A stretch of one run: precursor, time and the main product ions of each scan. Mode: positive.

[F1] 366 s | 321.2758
m/z 相対強度
119.0813 3.9
127.0718 7.0
139.0697 8.1
149.0094 2.9
209.1089 3.6
209.1506 100.0
210.1505 11.9
321.2757 13.3

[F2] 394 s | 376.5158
m/z 相対強度
105.0329 22.2
131.0030 3.4
149.0076 4.5
149.0590 100.0
150.0642 17.4
167.0227 3.5

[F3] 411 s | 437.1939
m/z 相対強度
158.9953 10.7
170.9950 6.9
177.0039 11.4
189.0045 7.7
201.0105 5.8
207.0181 4.9
219.0147 9.7
237.0221 6.6
255.0338 4.8
437.1941 100.0

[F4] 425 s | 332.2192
m/z 相対強度
105.0324 21.1
149.0581 100.0
150.0627 10.4
330.3369 16.0

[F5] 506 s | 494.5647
m/z 相対強度
173.1307 5.4
174.9447 4.8
203.0498 9.3
221.0491 4.0
312.9551 4.6
494.5637 100.0

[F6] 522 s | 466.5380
m/z 相対強度
191.0393 7.7
200.0444 5.7
245.0686 5.2
311.2946 7.7
368.3526 10.3
466.5330 100.0

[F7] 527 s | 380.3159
m/z 相対強度
124.0381 47.3
125.0403 4.1
142.0488 28.4
155.0168 3.1
164.0333 4.1
170.0289 3.5
191.0394 11.1
200.0436 18.0
203.0520 100.0
204.0551 4.0
362.3029 12.9
380.3167 58.8

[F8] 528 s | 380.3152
m/z 相対強度
121.0518 5.6
124.0382 82.6
125.0409 6.6
142.0487 47.7
155.0282 3.6
158.9650 3.1
182.0305 3.5
189.0074 3.3
191.0353 8.7
200.0420 18.9
203.0525 100.0
362.3030 6.1
363.3068 3.2
380.3175 52.5

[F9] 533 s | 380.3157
m/z 相対強度
97.0277 3.6
107.0380 1.8
111.0432 3.4
121.0521 5.9
124.0385 92.2
125.0426 6.4
126.0519 3.5
138.0536 2.9
142.0486 48.3
143.0535 3.7
162.0900 2.0
200.0435 9.5
203.0528 32.1
204.0553 2.4
209.0498 2.0
362.3044 13.2
363.3120 2.4
380.3161 100.0

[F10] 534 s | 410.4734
m/z 相対強度
203.0567 7.9
231.0809 13.2
410.4728 100.0

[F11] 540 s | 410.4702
m/z 相対強度
97.0997 5.0
203.0550 5.2
231.0819 13.4
410.4717 100.0

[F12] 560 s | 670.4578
m/z 相対強度
203.0506 11.8
365.1006 5.8
389.2563 4.6
622.0241 8.1
670.4568 100.0

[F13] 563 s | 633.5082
m/z 相対強度
95.0857 4.8
109.1010 6.9
183.1753 7.4
337.1127 5.1
383.3150 6.8
411.3464 18.8
433.3249 6.8
434.3423 6.3
439.3822 7.7
440.3929 5.7
461.3690 9.1
468.4135 6.6
633.5096 100.0

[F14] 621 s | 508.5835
m/z 相対強度
203.0525 9.8
508.5818 100.0

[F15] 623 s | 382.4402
m/z 相対強度
203.0519 62.1
382.4406 100.0

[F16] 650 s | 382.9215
m/z 相対強度
203.0510 100.0
204.0562 10.9
222.8719 4.3
240.8978 6.1
258.8730 4.3
260.8971 5.7
262.8836 4.5
266.9109 4.8
276.8934 4.0

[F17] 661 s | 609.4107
m/z 相対強度
203.0521 100.0
204.0526 5.0
609.4050 37.8

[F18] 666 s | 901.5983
m/z 相対強度
87.0440 2.7
99.0789 2.3
200.1214 2.2
261.1711 2.8
324.9584 2.8
417.2430 4.7
475.2830 3.7
533.3287 5.7
591.3698 4.0
592.3742 2.6
649.4123 4.5
650.4205 2.2
707.4564 4.2
823.5387 3.6
824.5497 3.2
881.5867 2.8
899.1078 3.9
901.5969 100.0

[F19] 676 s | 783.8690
m/z 相対強度
157.1232 3.6
186.1268 3.8
203.0500 12.5
347.0950 4.3
351.2238 3.4
409.2657 7.5
429.2751 3.2
438.2891 6.8
467.3043 5.9
467.8032 4.8
496.3264 6.5
496.8367 3.2
525.3496 3.5
525.8522 3.8
583.3936 5.1
641.4340 4.1
679.4606 3.3
783.8754 100.0

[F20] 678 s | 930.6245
m/z 相対強度
200.1214 7.8
203.0498 3.6
245.0587 2.1
261.1683 2.2
417.2388 2.1
475.2924 3.6
533.3346 4.9
591.3700 5.3
592.3830 2.4
649.4172 6.0
707.4556 6.6
765.4899 3.4
823.5439 3.9
881.5882 2.3
928.6396 2.9
930.6188 100.0

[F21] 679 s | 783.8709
m/z 相対強度
157.1000 3.4
203.0524 5.5
371.2384 3.5
380.2425 5.8
409.2614 4.7
409.7681 3.8
438.2885 8.9
438.7824 4.4
467.3148 7.9
467.8130 4.5
496.3305 3.8
496.8305 3.9
505.3331 4.9
525.3611 3.5
563.3708 3.0
680.4625 2.9
737.5085 3.2
783.8734 100.0

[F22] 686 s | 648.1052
m/z 相対強度
132.9845 3.6
203.0499 10.5
245.0612 3.2
284.8157 4.6
337.1030 34.9
338.1070 3.9
347.0975 3.5
380.2473 5.1
389.2537 3.3
447.2958 4.5
467.3102 3.3
467.8010 3.1
621.4233 3.5
632.0955 3.0
645.5530 4.0
648.1063 100.0

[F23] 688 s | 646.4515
m/z 相対強度
203.0509 100.0
337.1067 95.5
380.2459 31.1
389.2439 27.8
417.2445 32.4
438.2819 38.5
447.2987 31.7
481.3064 25.2
533.3262 30.7
563.3776 25.9
591.3714 31.4
621.4152 26.2
632.0892 34.0

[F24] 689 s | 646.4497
m/z 相対強度
87.0436 26.8
203.0536 69.5
245.0657 27.1
284.8112 36.1
337.1063 100.0
347.0863 34.8
409.2607 26.5
409.7662 28.8
417.2421 30.8
438.2899 46.4
452.2941 26.8
481.8094 36.4
496.3299 37.4
533.3329 33.4
563.3743 27.8
622.4383 27.1
632.0862 31.1
632.4265 26.1

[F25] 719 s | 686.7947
m/z 相対強度
203.0516 12.2
347.0991 3.9
380.2465 4.3
394.2402 5.1
409.2701 4.3
481.3008 4.7
559.5173 8.0
671.1216 8.5
684.4321 4.6
684.6988 4.3
686.7963 100.0

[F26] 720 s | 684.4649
m/z 相対強度
117.0879 27.4
203.0506 100.0
347.0925 33.7
409.2688 38.9
671.4544 26.4

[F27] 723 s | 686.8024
m/z 相対強度
203.0525 18.5
215.1435 6.0
337.1020 5.3
409.2648 5.3
447.2908 4.7
467.3093 4.5
533.3243 4.6
684.7035 4.7
686.7991 100.0

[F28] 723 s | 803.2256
m/z 相対強度
203.0448 3.2
244.1696 3.4
351.2247 5.3
371.2417 3.6
380.2441 4.6
389.2572 3.1
438.2845 3.9
438.7952 4.5
447.2974 5.3
467.3087 3.5
496.3276 6.3
496.8316 3.1
525.3475 4.9
583.3895 4.8
679.4547 3.7
737.5029 3.1
800.4870 3.1
803.2179 100.0

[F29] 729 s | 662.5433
m/z 相対強度
155.1467 2.4
183.1751 12.5
383.3143 3.4
411.3492 13.3
433.3062 3.0
433.3347 5.3
439.3764 41.0
440.3781 11.4
441.3863 2.6
461.3604 26.1
462.3627 7.8
467.4054 8.6
489.3880 5.4
495.4357 4.0
662.5409 100.0

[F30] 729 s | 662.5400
m/z 相対強度
165.1635 2.7
183.1750 12.6
184.1750 3.8
211.2059 3.9
384.3380 2.6
411.3442 10.6
433.3240 11.7
439.3780 39.8
440.3841 12.5
441.3959 2.4
461.3577 18.4
462.3619 7.2
467.4126 5.4
468.3977 2.8
489.3885 6.0
495.4467 4.3
517.4280 2.8
662.5414 100.0

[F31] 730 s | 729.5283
m/z 相対強度
439.3784 10.0
461.3629 11.6
489.3899 4.3
661.5372 100.0
662.5442 45.3
663.5483 8.8
685.4325 3.9
727.4735 7.8

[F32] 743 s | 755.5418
m/z 相対強度
383.3127 5.2
384.3162 3.6
405.2961 7.1
521.4555 9.6
543.4350 3.8
687.5530 100.0
688.5580 55.3
689.5595 10.4

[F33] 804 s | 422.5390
m/z 相対強度
131.0012 77.9
149.0090 100.0
167.0233 63.9
297.4868 80.9
308.4902 25.7
317.4899 20.6
376.5222 21.6

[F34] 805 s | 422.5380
m/z 相対強度
131.0023 100.0
149.0111 84.3
167.0258 28.2
290.9215 19.2
393.9693 22.2

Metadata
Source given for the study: food metagenome
Acquired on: maXis
Study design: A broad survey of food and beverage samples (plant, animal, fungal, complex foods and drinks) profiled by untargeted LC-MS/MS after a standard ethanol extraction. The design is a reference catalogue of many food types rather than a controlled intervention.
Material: Vinegar
Extract: ethanol-water (9:1)
Setting: liquid
Food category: food_source_plant
Method: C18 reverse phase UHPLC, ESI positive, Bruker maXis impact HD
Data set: GFOP - Food - Beverage - Data set 1
Keywords: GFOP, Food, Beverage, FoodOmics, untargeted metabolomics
